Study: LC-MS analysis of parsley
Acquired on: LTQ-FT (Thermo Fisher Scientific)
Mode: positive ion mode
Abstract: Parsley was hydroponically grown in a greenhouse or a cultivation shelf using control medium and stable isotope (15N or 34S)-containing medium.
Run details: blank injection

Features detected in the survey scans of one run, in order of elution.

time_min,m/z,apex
72.12,614.327,1.8e4
72.20,267.122,1.8e4
72.23,552.876,1.8e4
72.26,409.162,6.9e4
72.26,614.317,2.3e4
72.26,552.888,1.9e4
72.26,691.104,1.8e4
72.32,387.174,2.0e4
72.35,267.123,2.8e4
72.35,614.326,2.6e4
72.35,552.895,2.2e4
72.38,790.378,7.3e5
72.38,404.206,3.8e5
72.38,795.335,7.7e4
72.38,432.238,2.7e4
72.38,614.297,2.4e4
72.38,489.227,2.3e4
72.42,387.180,7.1e5
72.42,790.349,4.4e4
72.45,614.316,3.1e4
72.45,486.097,2.8e4
72.45,552.886,2.7e4
72.45,691.103,2.5e4
72.45,404.200,1.8e4
72.49,267.123,3.2e4
72.49,614.305,2.5e4
72.49,552.876,2.3e4
72.49,691.089,2.1e4
72.52,811.309,6.0e4
72.52,796.338,3.9e4
72.52,418.222,2.2e4
72.56,425.136,3.7e4
72.59,249.206,3.2e4
72.68,271.188,2.7e4
72.71,639.258,3.1e4
72.78,254.087,4.8e4
72.87,253.079,1.8e4
72.90,394.913,2.9e4
72.94,691.091,1.1e5
72.98,614.306,1.1e5
72.98,552.876,9.5e4
72.98,368.589,3.5e4
72.98,460.733,3.3e4
73.01,614.286,7.6e4
73.01,691.067,6.5e4
73.01,552.859,6.1e4
73.01,552.851,2.5e4
73.01,460.725,2.0e4
73.01,368.582,1.8e4
73.04,552.868,8.6e4
73.04,614.293,8.5e4
73.04,789.813,6.5e4
73.04,502.610,6.5e4
73.04,502.616,6.0e4
73.04,253.079,4.7e4
73.04,394.911,4.3e4
73.04,394.916,4.0e4
73.07,253.089,8.3e4
73.07,480.171,4.6e4
73.07,425.300,4.1e4
73.07,1121.944,2.9e4
73.07,519.964,2.4e4
73.07,327.651,2.0e4
73.10,502.632,1.2e5
73.10,368.602,6.3e4
73.10,518.090,6.3e4
73.10,613.692,5.9e4
73.10,650.085,5.3e4
73.10,561.634,4.8e4
73.14,967.422,1.3e5
73.14,959.677,1.1e5
73.14,846.073,6.8e4
73.14,480.491,5.9e4
73.14,552.905,5.4e4
73.14,614.340,3.9e4
73.14,856.159,3.7e4
73.14,394.920,3.7e4
73.14,957.122,3.7e4
73.14,527.072,3.4e4
73.14,517.345,3.2e4
73.14,368.592,3.2e4
73.14,448.539,3.2e4
73.14,327.643,1.8e4
73.17,253.086,6.8e6
73.17,505.164,4.7e5
73.17,614.328,2.0e5
73.17,843.098,1.6e5
73.17,964.827,1.6e5
73.17,517.717,1.6e5
73.17,519.212,1.5e5
73.17,962.245,1.4e5
73.17,614.741,1.3e5
73.17,516.973,1.3e5
73.17,561.196,1.2e5
73.17,677.023,1.1e5
73.17,747.088,1.1e5
73.17,675.751,1.0e5
73.17,748.644,9.9e4
73.17,673.221,9.7e4
73.17,789.843,8.9e4
